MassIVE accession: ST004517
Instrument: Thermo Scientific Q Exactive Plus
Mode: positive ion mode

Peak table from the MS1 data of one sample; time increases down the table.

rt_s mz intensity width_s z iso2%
535 262.165 9.8e5 4 1 -
535 547.320 9.4e5 10 1 -
535 227.128 9.2e5 4 1 -
535 299.113 4.6e5 4 - -
535 181.122 3.9e5 5 - -
536 611.344 1.1e6 6 1 9
536 191.107 5.6e5 4 - -
536 209.117 5.5e5 4 - -
536 303.171 5.2e5 6 1 -
536 506.223 5.0e5 11 1 -
536 324.238 4.9e5 10 1 -
537 249.112 1.6e6 6 1 -
537 422.249 6.0e5 10 2 -
538 428.759 2.1e6 4 2 -
538 379.572 1.2e6 4 3 -
538 420.246 6.4e5 4 2 -
538 856.511 5.7e5 3 1 -
538 385.247 5.4e5 4 3 -
538 302.160 5.2e5 6 - -
538 307.115 5.0e5 6 - -
538 547.821 4.8e5 9 2 -
539 553.830 2.0e6 7 2 -
539 390.922 1.5e6 3 3 -
539 545.316 1.1e6 6 2 -
539 591.383 9.8e5 3 2 -
539 373.896 8.1e5 4 3 -
539 1136.700 7.7e5 3 1 -
540 285.133 1.8e6 6 - -
540 518.335 4.9e5 4 2 -
541 558.324 4.2e5 4 2 -
542 319.165 1.4e6 3 1 -
542 569.333 9.0e5 9 2 -
543 519.243 1.0e6 4 1 -
543 500.239 8.7e5 4 1 -
543 564.302 4.9e5 5 1 -
544 394.247 2.6e6 3 3 -
544 399.922 2.3e6 3 3 -
544 575.843 2.0e6 6 2 -
544 388.571 1.7e6 3 3 -
544 567.330 1.2e6 5 2 -
